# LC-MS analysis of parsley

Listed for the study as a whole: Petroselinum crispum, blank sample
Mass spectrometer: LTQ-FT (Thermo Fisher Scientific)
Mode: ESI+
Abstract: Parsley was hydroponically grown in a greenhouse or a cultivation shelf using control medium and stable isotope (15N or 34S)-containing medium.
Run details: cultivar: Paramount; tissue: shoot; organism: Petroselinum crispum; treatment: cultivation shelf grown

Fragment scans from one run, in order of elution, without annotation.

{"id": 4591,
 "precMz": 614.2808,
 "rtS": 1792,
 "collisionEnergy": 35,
 "msms": [[595.3550, 999], [560.9977, 665], [387.3276, 336], [596.2723, 270], [576.2487, 263], [452.3077, 257], [604.9075, 191], [457.2174, 185], [467.1252, 162], [451.2620, 142], [527.8312, 140], [294.1170, 139], [407.3003, 124], [388.3461, 123], [523.3032, 117], [395.0869, 111], [485.1572, 110], [554.5113, 101], [552.3200, 100], [464.2014, 78], [410.0789, 67], [443.3416, 65], [551.3456, 65], [342.2270, 65], [319.2415, 65], [212.9165, 64], [310.1637, 63], [402.4638, 60], [559.2513, 58], [270.9984, 54], [498.3370, 51], [295.8497, 51], [569.2186, 48], [349.3978, 48], [570.3853, 48], [543.2032, 45]]}

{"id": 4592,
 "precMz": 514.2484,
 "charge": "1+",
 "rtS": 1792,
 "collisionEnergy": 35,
 "msms": [[496.3890, 999], [429.3569, 780], [478.9490, 569], [352.1674, 529], [382.0269, 520], [505.0886, 442], [499.8959, 390], [267.1688, 340], [470.5385, 309], [495.4224, 300], [342.3231, 272], [498.1089, 263], [427.1849, 249], [334.0833, 248], [339.3203, 219], [286.0791, 203], [364.2629, 193], [238.2417, 190], [483.4090, 180], [379.1445, 176], [366.2072, 172], [476.1225, 163], [288.3450, 142], [482.4005, 140], [269.1922, 138], [393.0818, 137], [409.4488, 134], [410.7247, 122], [385.4464, 122], [410.0803, 119], [371.3666, 113], [324.3669, 112], [365.3146, 108], [320.9495, 104], [398.7715, 103], [368.3139, 99]]}

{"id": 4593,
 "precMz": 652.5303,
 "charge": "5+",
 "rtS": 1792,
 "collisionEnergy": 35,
 "msms": [[754.6609, 999], [626.2512, 902], [750.4112, 562], [622.7644, 312], [642.3554, 308], [603.7244, 290], [904.2866, 191], [822.6639, 180], [788.9915, 174], [563.0308, 148], [600.5966, 143], [746.1058, 135], [591.6949, 130], [636.8889, 111], [904.9780, 103], [825.7873, 102], [751.4248, 98], [630.0073, 92], [479.1749, 83], [604.6132, 81], [643.7117, 79], [821.4039, 77], [452.0490, 74], [617.1703, 67], [619.1707, 62], [480.0959, 57], [823.7336, 55], [615.8867, 53], [895.8621, 51], [722.3565, 49], [684.2138, 47], [634.3713, 45], [723.5258, 44], [905.7612, 42], [790.0281, 42], [745.0545, 41]]}

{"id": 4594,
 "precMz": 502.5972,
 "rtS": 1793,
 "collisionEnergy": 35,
 "msms": [[484.4225, 999], [248.9305, 382], [493.3867, 377], [427.2053, 361], [369.3665, 251], [340.0396, 195], [406.4732, 181], [459.4840, 176], [397.9354, 170], [457.0717, 168], [458.3444, 165], [485.3943, 163], [440.4167, 150], [332.9051, 138], [372.3701, 135], [448.1833, 129], [392.0332, 123], [371.2981, 117], [370.2433, 116], [307.0718, 112], [483.8177, 111], [383.4324, 111], [323.2479, 108], [445.9938, 107], [394.2392, 104], [277.1298, 104], [449.1706, 102], [413.1701, 100], [373.0587, 96], [464.8972, 91], [296.2558, 88], [454.0518, 85], [470.1906, 80], [285.9100, 79], [231.1729, 79], [325.2468, 77]]}

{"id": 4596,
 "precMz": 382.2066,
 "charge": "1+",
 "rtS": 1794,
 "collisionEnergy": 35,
 "msms": [[364.2515, 999], [167.0341, 932], [346.3760, 601], [328.9017, 512], [311.0968, 399], [328.1859, 275], [310.2910, 244], [250.0424, 173], [219.9639, 169], [365.0206, 154], [347.1041, 146], [363.1808, 130], [184.8086, 124], [373.2784, 122], [336.0796, 108], [138.9505, 105], [149.0919, 98], [371.7881, 86], [336.9052, 73], [186.9297, 73], [293.3281, 63], [125.0304, 61], [345.1490, 57], [338.9920, 57], [190.9035, 54], [263.8743, 50], [368.2279, 46], [163.0525, 44], [316.3169, 41], [282.3444, 38], [219.0070, 35], [322.3011, 34], [216.9904, 33], [362.0720, 33]]}

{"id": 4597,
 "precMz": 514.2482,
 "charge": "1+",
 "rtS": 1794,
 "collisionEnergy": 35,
 "msms": [[496.2328, 999], [338.9787, 775], [467.8748, 576], [500.1371, 502], [470.1468, 402], [352.3121, 346], [497.0980, 325], [481.1161, 262], [267.2657, 256], [456.3856, 250], [399.3438, 244], [249.0360, 240], [479.0747, 224], [406.6685, 202], [424.4449, 196], [393.3976, 170], [460.2906, 159], [354.2801, 139], [316.2276, 131], [259.2664, 129], [302.3440, 122], [357.9798, 116], [478.4515, 113], [461.0707, 112], [381.2720, 110], [439.2145, 106], [432.2883, 102], [286.3104, 95], [216.0051, 94], [248.2072, 87], [368.2156, 87], [366.2440, 83], [466.2758, 76], [264.0633, 67], [172.0492, 67], [287.0234, 63]]}

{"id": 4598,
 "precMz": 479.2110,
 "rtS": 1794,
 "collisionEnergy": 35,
 "msms": [[461.3626, 999], [303.2680, 812], [317.1815, 633], [347.2035, 628], [281.0092, 561], [299.1668, 515], [257.1255, 400], [433.0776, 356], [443.1526, 321], [435.1064, 310], [467.0378, 267], [310.2802, 242], [346.1813, 192], [167.1289, 184], [470.2526, 181], [374.9019, 179], [460.7595, 172], [314.2771, 170], [315.2235, 154], [277.0865, 143], [453.0291, 130], [415.0803, 121], [276.1847, 117], [413.3749, 116], [402.9939, 116], [231.0222, 116], [237.0177, 112], [245.0995, 111], [462.2916, 107], [389.3591, 105], [166.1099, 102], [344.9416, 100], [445.9230, 99], [282.9563, 99], [147.8345, 96], [157.0074, 92]]}

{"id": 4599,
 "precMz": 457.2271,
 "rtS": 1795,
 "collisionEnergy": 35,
 "msms": [[439.2615, 999], [289.0891, 808], [229.1741, 759], [325.1389, 565], [413.1603, 551], [319.0703, 202], [441.4012, 196], [426.3169, 190], [438.4844, 187], [440.2696, 183], [421.2201, 173], [414.5067, 151], [448.5038, 145], [162.9074, 142], [245.1252, 142], [369.8166, 124], [355.0933, 115], [145.1296, 110], [445.7260, 102], [357.0404, 99], [411.8272, 96], [422.2090, 86], [450.0801, 83], [263.2037, 72], [343.2035, 70], [213.0753, 66], [339.0500, 65], [395.4003, 63], [415.9594, 62], [390.1963, 56], [419.1678, 50], [286.2195, 50], [411.0475, 49], [277.0777, 46], [364.2134, 46], [267.3077, 45]]}

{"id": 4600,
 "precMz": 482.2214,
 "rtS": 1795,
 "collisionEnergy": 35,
 "msms": [[464.3388, 999], [463.5202, 880], [332.6508, 617], [319.2592, 497], [438.2444, 297], [465.0636, 227], [352.0914, 186], [234.0328, 181], [450.4433, 162], [348.1929, 157], [350.2702, 150], [320.2493, 149], [389.3373, 131], [135.0567, 125], [299.3589, 122], [274.2076, 116], [392.2962, 113], [418.2289, 101], [213.2015, 100], [327.0660, 100], [436.4470, 99], [353.2499, 93], [390.4582, 92], [399.3665, 91], [446.3784, 89], [335.0546, 89], [472.8255, 85], [349.4232, 84], [377.8800, 71], [242.2381, 70], [372.2795, 69], [191.0967, 66], [334.0438, 65], [375.3378, 65], [153.0281, 64], [456.0036, 61]]}

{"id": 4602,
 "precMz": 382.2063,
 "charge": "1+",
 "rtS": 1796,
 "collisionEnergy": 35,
 "msms": [[364.3642, 999], [166.9062, 650], [373.1720, 398], [346.3534, 376], [347.1144, 270], [220.1348, 264], [329.0067, 247], [311.2172, 175], [250.0775, 175], [336.1093, 159], [328.1542, 148], [184.9165, 142], [365.2463, 99], [272.9062, 92], [337.8075, 85], [219.2552, 82], [190.9210, 82], [226.1993, 78], [205.2032, 64], [373.9613, 59], [350.2958, 59], [370.0149, 51], [288.2767, 48], [257.2184, 48], [217.0163, 48], [243.1415, 48], [360.3687, 43], [344.1010, 41], [344.8150, 37], [130.1521, 37], [283.9413, 37], [249.1457, 35], [138.9518, 34], [260.1720, 34], [300.2892, 33], [263.9787, 33]]}

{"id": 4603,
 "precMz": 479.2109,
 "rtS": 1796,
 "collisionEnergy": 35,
 "msms": [[461.2690, 999], [316.9589, 506], [303.2113, 390], [435.3138, 369], [299.1116, 368], [347.1935, 330], [257.1449, 230], [331.0932, 229], [281.1507, 214], [374.1695, 145], [464.4894, 134], [389.3317, 134], [263.2481, 132], [442.9987, 131], [167.0826, 118], [311.2778, 103], [462.1949, 95], [335.1813, 93], [286.2170, 83], [460.0789, 81], [175.1081, 78], [271.1278, 75], [430.5162, 74], [379.3758, 73], [370.2162, 67], [469.8953, 67], [436.4681, 60], [235.0220, 55], [359.0770, 53], [340.1089, 53], [467.5735, 43], [172.1259, 42], [417.1293, 42], [383.0222, 41], [403.0374, 41], [431.1666, 41]]}

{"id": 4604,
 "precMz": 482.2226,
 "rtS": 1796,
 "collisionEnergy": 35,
 "msms": [[464.2626, 999], [320.2563, 332], [465.0672, 263], [350.1095, 231], [319.2070, 196], [234.1488, 157], [432.9191, 124], [472.4298, 119], [444.6625, 112], [446.6861, 107], [317.3607, 106], [362.2902, 103], [305.9623, 102], [152.9982, 99], [361.6544, 97], [438.3009, 95], [353.3157, 94], [318.1071, 92], [473.4988, 92], [170.8457, 89], [462.8100, 87], [396.2864, 80], [390.3860, 77], [352.1380, 76], [400.9962, 75], [344.3445, 72], [334.0732, 71], [394.0857, 71], [342.9886, 65], [270.2946, 65], [264.0924, 65], [421.2111, 62], [301.9815, 61], [301.0736, 60], [435.9639, 59], [216.0528, 59]]}

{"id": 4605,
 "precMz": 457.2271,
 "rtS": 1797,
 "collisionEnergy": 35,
 "msms": [[439.1879, 999], [229.1576, 786], [289.2017, 722], [325.3293, 617], [421.3575, 579], [163.0052, 411], [413.3781, 335], [440.1477, 239], [449.5201, 219], [318.9564, 208], [422.3340, 174], [415.8579, 168], [384.2219, 163], [448.8728, 152], [321.1212, 145], [448.1141, 137], [295.3479, 134], [397.8199, 124], [318.2385, 108], [306.2765, 106], [342.0029, 98], [339.0315, 92], [411.3773, 86], [244.9637, 84], [211.0849, 84], [200.9729, 79], [277.2510, 79], [336.2736, 71], [392.2768, 71], [408.8308, 67], [379.4472, 64], [328.2996, 64], [367.0457, 64], [370.2403, 60], [244.0975, 58], [401.1048, 56]]}

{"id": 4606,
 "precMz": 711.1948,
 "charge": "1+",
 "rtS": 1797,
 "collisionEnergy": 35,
 "msms": [[620.5234, 999], [655.0905, 999], [526.9243, 865], [548.4180, 849], [561.2966, 820], [656.8134, 707], [693.1151, 658], [333.0181, 656], [641.1530, 492], [308.1241, 469], [604.7984, 453], [608.5922, 429], [401.2509, 406], [224.1626, 405], [272.9708, 396], [675.3016, 396], [578.1788, 383], [597.5167, 376], [432.7636, 358], [591.3029, 354], [328.2994, 354], [347.4215, 344], [650.1343, 339], [276.9957, 338], [530.4781, 309], [624.0239, 303], [399.3170, 297], [510.4520, 297], [692.1387, 294], [322.3701, 292], [630.8958, 284], [279.2083, 281], [649.5266, 271], [579.0345, 261], [697.1794, 256], [319.2375, 234]]}

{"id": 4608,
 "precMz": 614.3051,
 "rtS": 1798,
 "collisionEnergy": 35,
 "msms": [[596.2808, 999], [576.6165, 450], [560.6962, 390], [549.9019, 307], [406.0210, 299], [395.3199, 257], [547.7332, 249], [480.0892, 228], [407.4321, 201], [452.2742, 187], [492.7667, 180], [496.0228, 176], [334.1102, 148], [339.4077, 143], [498.3832, 137], [433.6689, 116], [475.3682, 107], [294.0717, 105], [467.3141, 99], [567.9433, 97], [595.5132, 94], [388.3380, 94], [457.1160, 94], [577.3959, 91], [281.9189, 89], [333.2284, 88], [508.0421, 81], [442.8651, 80], [392.0553, 79], [364.9457, 77], [377.9583, 77], [321.1964, 76], [541.9477, 75], [497.3616, 72], [562.1678, 71], [263.1616, 69]]}

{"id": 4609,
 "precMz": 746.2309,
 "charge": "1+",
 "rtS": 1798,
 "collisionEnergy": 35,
 "msms": [[260.9450, 999], [389.1564, 165], [646.3177, 145], [370.9272, 139], [727.2686, 136], [542.4373, 126], [562.7172, 121], [728.6155, 120], [451.1002, 117], [674.6341, 114], [590.9653, 111], [702.4193, 107], [664.6586, 107], [710.4771, 103], [655.1804, 101], [737.2672, 97], [727.9112, 94], [250.9815, 89], [583.3112, 87], [657.3265, 82], [628.0510, 81], [579.4218, 81], [707.1534, 81], [595.1371, 79], [581.1215, 76], [684.6784, 70], [630.6849, 69], [711.0911, 69], [540.2838, 67], [498.9641, 67], [544.8164, 54], [285.0931, 48], [304.7878, 48], [325.3922, 45], [668.8550, 45], [425.2646, 41]]}

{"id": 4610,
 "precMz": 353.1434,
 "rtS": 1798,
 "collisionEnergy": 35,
 "msms": [[335.1817, 999], [334.1433, 345], [203.1254, 317], [293.0864, 253], [336.1935, 203], [317.1644, 166], [324.9598, 153], [345.3052, 92], [292.2347, 92], [262.8717, 86], [272.1395, 79], [294.7109, 78], [317.8829, 78], [307.1885, 76], [291.1612, 72], [281.2405, 66], [344.3075, 62], [309.1006, 61], [330.7621, 58], [254.7610, 50], [220.9030, 48], [184.0809, 46], [274.9960, 45], [308.0479, 40], [173.0207, 39], [181.1415, 37], [278.1783, 37], [145.0503, 34], [299.3091, 34], [224.1896, 34], [322.3112, 33], [243.2219, 33], [274.2516, 31], [267.0414, 31]]}

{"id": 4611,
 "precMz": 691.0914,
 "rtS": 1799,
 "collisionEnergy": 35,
 "msms": [[672.4351, 999], [575.4097, 579], [668.7363, 259], [673.4031, 193], [514.8281, 174], [526.1799, 169], [616.2292, 168], [370.2002, 163], [543.2766, 155], [447.3820, 153], [570.4466, 151], [558.4879, 150], [562.3220, 141], [442.2621, 140], [358.0992, 126], [518.4177, 110], [569.6499, 108], [551.2576, 102], [557.4881, 101], [529.1227, 95], [660.6745, 94], [566.5623, 93], [455.1609, 93], [521.5021, 93], [347.1599, 92], [379.1471, 92], [554.4207, 91], [488.5203, 90], [509.2492, 85], [454.2183, 84], [576.3906, 83], [491.0966, 77], [619.4920, 76], [389.3873, 75], [646.1282, 74], [372.1233, 66]]}

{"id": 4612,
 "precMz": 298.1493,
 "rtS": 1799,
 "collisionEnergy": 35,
 "msms": [[280.9639, 999], [280.2220, 350], [136.0232, 201], [118.8926, 140], [251.9503, 84], [288.7598, 63], [270.0462, 63], [213.2014, 52], [266.1652, 38], [289.9016, 36], [268.1486, 35], [276.9551, 34], [238.2287, 34], [282.2918, 34], [262.3264, 33]]}

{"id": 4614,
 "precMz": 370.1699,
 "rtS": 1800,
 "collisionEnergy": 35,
 "msms": [[335.0003, 999], [352.8720, 934], [189.0909, 739], [298.9540, 297], [190.1874, 218], [317.0679, 175], [351.4036, 151], [352.1776, 145], [333.6871, 115], [316.3856, 101], [334.3845, 101], [207.1368, 74], [203.0773, 46], [208.1348, 45], [327.3415, 44], [326.3604, 36], [232.7524, 35], [360.9957, 33]]}

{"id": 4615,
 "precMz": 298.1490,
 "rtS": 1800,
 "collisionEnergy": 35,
 "msms": [[280.7919, 999], [135.9565, 155], [118.9402, 109], [252.0819, 69], [289.0009, 36]]}

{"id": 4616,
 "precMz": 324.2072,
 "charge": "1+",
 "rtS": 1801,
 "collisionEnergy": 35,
 "msms": [[268.1717, 999], [212.0630, 32]]}

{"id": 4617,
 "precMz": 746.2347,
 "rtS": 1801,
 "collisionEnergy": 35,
 "msms": [[261.0693, 999], [389.2295, 213], [449.6754, 175], [727.1322, 175], [728.2534, 171], [710.5937, 140], [716.9095, 131], [353.0524, 113], [708.0389, 112], [613.4122, 110], [310.9823, 109], [303.3382, 98], [287.0408, 89], [664.8538, 89], [251.1806, 88], [735.7020, 87], [359.2526, 85], [654.7622, 80], [714.1913, 80], [673.9938, 77], [417.3867, 74], [325.1970, 73], [697.3531, 73], [321.9579, 71], [379.1041, 71], [424.2337, 67], [736.5670, 66], [675.1332, 66], [433.2047, 63], [464.0616, 62], [709.7861, 58], [663.9843, 58], [457.2877, 56], [517.2751, 50], [660.2180, 47], [628.9635, 47]]}

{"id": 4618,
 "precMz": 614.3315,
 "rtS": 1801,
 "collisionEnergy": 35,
 "msms": [[576.4044, 999], [334.1297, 756], [595.8695, 694], [451.6793, 604], [588.3350, 560], [587.1349, 464], [495.8533, 464], [405.9868, 359], [484.3422, 310], [438.1719, 281], [596.6558, 270], [395.9127, 238], [590.0629, 220], [335.0789, 204], [487.4342, 198], [378.3000, 197], [475.5085, 197], [320.1699, 191], [398.0721, 186], [592.9844, 184], [342.1582, 171], [380.3260, 168], [462.3950, 167], [404.2955, 151], [188.0054, 144], [513.2717, 143], [570.3851, 140], [481.2249, 140], [471.4514, 132], [321.1536, 130], [276.1935, 125], [485.0810, 122], [552.2759, 119], [548.3989, 107], [483.3135, 107], [494.0409, 106]]}

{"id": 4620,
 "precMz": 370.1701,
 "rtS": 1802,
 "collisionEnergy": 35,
 "msms": [[352.9942, 999], [189.0763, 990], [335.1266, 908], [352.2265, 420], [190.1824, 339], [316.9307, 278], [299.2259, 192], [351.2495, 95], [361.1777, 82], [208.1525, 71], [207.2196, 70], [324.3593, 59], [327.2722, 54], [233.0773, 44], [191.0815, 43], [203.0932, 41], [204.1938, 33]]}

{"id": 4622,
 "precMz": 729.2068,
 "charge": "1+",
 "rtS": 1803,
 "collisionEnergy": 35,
 "msms": [[710.7385, 999], [419.0726, 598], [364.8316, 577], [567.2714, 433], [711.3723, 351], [549.4024, 315], [596.4275, 271], [587.2917, 265], [597.3290, 181], [401.1697, 173], [678.3386, 168], [654.7333, 165], [537.3168, 151], [395.2864, 138], [498.3769, 136], [399.3888, 129], [320.9566, 126], [521.8045, 123], [311.9975, 119], [447.1979, 116], [356.8896, 108], [464.2602, 108], [594.5948, 100], [227.1562, 100], [333.9779, 96], [685.5516, 95], [622.9789, 83], [494.9633, 79], [389.8065, 76], [328.3158, 71], [510.0808, 70], [514.4456, 66], [656.3886, 64], [506.4639, 63], [496.9231, 60], [692.0146, 60]]}

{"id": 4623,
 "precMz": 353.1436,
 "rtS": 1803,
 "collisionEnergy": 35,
 "msms": [[335.1687, 999], [317.1282, 382], [336.1113, 373], [203.0409, 334], [306.8516, 247], [343.6541, 232], [293.0825, 203], [344.7743, 196], [325.2142, 178], [310.9168, 125], [187.0853, 101], [307.7461, 92], [323.0373, 85], [327.3354, 83], [318.0317, 71], [255.1496, 68], [251.1078, 64], [290.3528, 54], [191.1710, 54], [295.1887, 53], [224.1792, 52], [272.1956, 48], [283.1487, 43], [246.2754, 43], [231.1306, 43], [198.9752, 41], [263.0578, 41], [321.3200, 40], [239.0577, 39], [118.9825, 37], [223.2198, 37], [176.1240, 37], [233.1010, 34], [289.2093, 34], [109.0938, 34], [315.3153, 32]]}

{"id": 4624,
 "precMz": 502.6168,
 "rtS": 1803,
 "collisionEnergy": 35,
 "msms": [[248.8833, 999], [424.8958, 608], [406.7427, 549], [484.2178, 359], [231.0892, 134], [361.2182, 100], [170.0979, 88], [325.2380, 78], [424.0426, 77], [308.9317, 75], [289.1544, 69], [423.2332, 65], [442.2067, 65], [382.1357, 62], [370.2932, 61], [486.7216, 60], [308.2186, 58], [400.6580, 58], [340.2173, 57], [343.9233, 55], [484.9238, 51], [309.6755, 49], [466.3853, 45], [458.5611, 43], [323.8491, 42], [371.2450, 40], [185.2298, 39], [339.4010, 39], [422.4431, 38], [467.1089, 38], [426.3656, 37], [412.1146, 37], [440.3896, 35], [456.0805, 33], [369.2189, 32], [493.6918, 31]]}

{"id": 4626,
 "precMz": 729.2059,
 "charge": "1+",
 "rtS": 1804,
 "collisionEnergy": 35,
 "msms": [[699.6392, 999], [419.2015, 712], [597.0590, 658], [464.1700, 617], [567.2711, 591], [365.0734, 542], [353.8653, 498], [401.1989, 432], [651.6889, 429], [613.7004, 401], [639.1567, 400], [710.2646, 360], [609.2827, 329], [510.1036, 322], [321.0096, 304], [548.9093, 277], [712.3663, 245], [249.2101, 240], [595.8895, 225], [349.3702, 200], [547.7763, 178], [641.3004, 167], [581.0046, 163], [311.2140, 155], [315.1303, 147], [599.0314, 146], [642.4918, 143], [447.1466, 140], [552.2117, 130], [648.5640, 127], [711.1789, 126], [684.2385, 126], [521.1280, 126], [352.8198, 125], [608.4810, 124], [327.2381, 116]]}

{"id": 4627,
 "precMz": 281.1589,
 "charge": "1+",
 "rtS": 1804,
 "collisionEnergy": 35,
 "msms": [[263.1424, 999], [136.0453, 489], [182.0668, 445], [235.1654, 382], [136.9056, 278], [220.9524, 262], [163.0363, 237], [238.9625, 229], [109.0861, 182], [217.0640, 166], [245.1856, 163], [119.0431, 146], [264.2679, 127], [189.1976, 106], [253.3016, 88], [175.1356, 86], [240.0061, 86], [236.2570, 80], [164.8867, 66], [265.1585, 66], [205.1771, 59], [125.0242, 59], [207.0555, 58], [162.1826, 58], [201.1082, 49], [236.9423, 40], [233.2163, 38], [259.2941, 37], [203.0247, 37], [151.0833, 35], [154.9133, 35], [218.0465, 32], [149.8976, 32]]}

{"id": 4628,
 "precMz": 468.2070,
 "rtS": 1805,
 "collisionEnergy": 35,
 "msms": [[397.1873, 999], [414.7124, 616], [249.0455, 541], [379.0950, 444], [449.9850, 372], [458.7398, 360], [231.1863, 287], [306.2274, 224], [396.1064, 200], [432.8718, 196], [422.0768, 194], [166.9289, 190], [451.1437, 179], [288.1614, 168], [393.1672, 166], [148.8701, 139], [336.2392, 135], [424.0916, 126], [347.1193, 105], [350.1505, 105], [448.7215, 99], [437.3813, 97], [356.2410, 92], [318.2057, 92], [415.4049, 92], [357.3599, 92], [394.8523, 89], [436.7393, 89], [420.1808, 73], [444.9915, 69], [438.3150, 68], [408.2465, 68], [284.0687, 65], [390.1510, 63], [434.3560, 60], [337.7813, 60]]}

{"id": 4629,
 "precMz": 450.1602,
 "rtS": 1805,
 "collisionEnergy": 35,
 "msms": [[270.1504, 999], [288.2767, 994], [300.8614, 764], [432.3560, 701], [431.2837, 499], [405.3406, 462], [294.9818, 369], [320.7773, 359], [338.8026, 338], [318.2147, 295], [355.9884, 268], [258.8706, 265], [312.2449, 229], [433.3150, 222], [319.2346, 206], [441.7290, 187], [406.2164, 174], [181.1096, 160], [241.1589, 155], [270.9451, 153], [139.0208, 151], [274.1187, 147], [148.9155, 145], [307.1665, 145], [404.1850, 142], [433.9634, 141], [317.2560, 141], [245.0464, 128], [407.0412, 121], [389.4283, 120], [391.1513, 117], [163.1003, 109], [183.0809, 106], [257.2620, 98], [408.9895, 98], [150.1280, 91]]}

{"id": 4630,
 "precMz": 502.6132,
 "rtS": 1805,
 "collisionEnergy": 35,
 "msms": [[249.0618, 999], [406.8774, 759], [484.3556, 712], [369.9581, 276], [230.9077, 181], [440.2979, 173], [406.0280, 171], [355.3007, 133], [377.1283, 126], [169.9780, 123], [443.0573, 117], [485.1616, 115], [456.8476, 99], [458.2243, 99], [493.5924, 96], [335.2556, 92], [303.7192, 89], [380.9729, 88], [325.1383, 84], [438.2935, 83], [368.8206, 81], [371.1498, 79], [301.1209, 78], [412.5006, 77], [488.1046, 67], [292.9663, 66], [249.8539, 64], [457.5554, 64], [399.3953, 62], [398.3296, 58], [373.4313, 55], [295.1316, 52], [396.2247, 51], [388.7004, 50], [466.3632, 50], [423.4571, 49]]}

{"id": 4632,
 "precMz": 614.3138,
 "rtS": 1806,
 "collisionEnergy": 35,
 "msms": [[595.6795, 999], [333.8080, 816], [452.0552, 697], [576.2018, 458], [605.3765, 356], [395.2169, 342], [596.7027, 341], [587.5902, 336], [495.2134, 311], [485.3109, 309], [569.0822, 298], [565.9785, 263], [377.9590, 261], [578.2273, 247], [406.3348, 246], [316.3174, 239], [462.7723, 236], [548.9788, 230], [484.3772, 222], [496.0387, 221], [560.4142, 220], [541.3558, 218], [439.3914, 211], [278.1310, 209], [481.5266, 202], [339.7685, 186], [467.2003, 185], [264.2276, 180], [405.4435, 179], [435.9167, 176], [258.1740, 176], [592.4064, 172], [501.4476, 169], [593.8723, 152], [589.2745, 130], [390.1967, 128]]}

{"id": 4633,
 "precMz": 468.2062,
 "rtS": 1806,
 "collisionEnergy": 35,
 "msms": [[397.2087, 999], [414.9213, 911], [450.3062, 721], [306.2302, 431], [379.0857, 400], [433.0179, 278], [249.0508, 258], [459.2353, 241], [167.1239, 233], [408.9410, 214], [424.0828, 208], [414.0349, 194], [451.0603, 145], [453.9227, 136], [321.2839, 132], [376.4081, 114], [382.2860, 110], [446.0828, 104], [343.0438, 100], [405.9856, 91], [393.3956, 90], [422.1053, 86], [230.7788, 84], [423.3526, 80], [350.1735, 77], [460.4051, 77], [334.1322, 73], [444.8856, 67], [361.2282, 62], [351.1522, 62], [404.4886, 61], [432.3133, 61], [383.3289, 57], [394.0840, 53], [213.2346, 51], [336.0636, 51]]}

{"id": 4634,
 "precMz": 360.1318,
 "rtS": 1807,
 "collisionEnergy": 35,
 "msms": [[180.8976, 999], [341.3392, 168], [134.9674, 131], [162.9849, 97], [341.9456, 68], [212.9192, 64], [351.3432, 53], [198.0174, 51], [116.8675, 37], [145.0600, 33]]}

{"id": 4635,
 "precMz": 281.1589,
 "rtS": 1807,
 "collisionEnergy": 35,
 "msms": [[263.0783, 999], [135.9623, 428], [235.1710, 378], [264.1392, 300], [181.9969, 247], [163.0479, 198], [253.1373, 159], [137.0614, 153], [118.9230, 149], [265.1413, 142], [220.9744, 133], [109.0292, 102], [245.1560, 101], [236.2843, 87], [240.0267, 83], [238.2264, 68], [266.9216, 56], [257.8972, 55], [100.9461, 49], [191.0799, 47], [83.0490, 46], [271.7330, 46], [237.1473, 43], [127.0455, 39], [199.2048, 32]]}

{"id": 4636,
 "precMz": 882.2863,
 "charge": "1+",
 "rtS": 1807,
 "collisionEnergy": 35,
 "msms": [[863.4360, 999], [768.2266, 520], [319.2581, 305], [720.1844, 244], [873.1761, 239], [794.3505, 236], [607.9304, 162], [619.1359, 144], [336.7616, 137], [396.9994, 92], [593.7949, 85], [402.1193, 58]]}

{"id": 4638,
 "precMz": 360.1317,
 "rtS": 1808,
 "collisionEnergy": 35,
 "msms": [[180.9363, 999], [342.2056, 419], [342.8693, 353], [341.2545, 168], [135.0889, 73], [198.0591, 69], [213.0536, 62], [163.1052, 47], [117.0415, 44], [197.0104, 36]]}

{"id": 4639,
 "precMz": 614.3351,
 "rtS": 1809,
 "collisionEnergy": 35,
 "msms": [[576.4183, 999], [596.4191, 566], [560.5222, 389], [578.4403, 330], [595.3649, 298], [523.6610, 273], [407.8727, 200], [485.2308, 197], [588.5311, 179], [187.0933, 179], [603.8244, 149], [406.3572, 147], [452.3091, 142], [451.3341, 126], [527.7571, 116], [484.4825, 110], [496.0336, 106], [515.7355, 96], [421.3532, 89], [587.8928, 88], [395.3853, 87], [519.1094, 84], [243.1230, 84], [320.0660, 83], [434.0660, 83], [360.1683, 78], [372.3514, 78], [585.1586, 76], [434.9560, 71], [356.1981, 68], [368.3448, 66], [594.0450, 65], [225.9109, 64], [440.7723, 64], [185.7988, 64], [466.3129, 64]]}
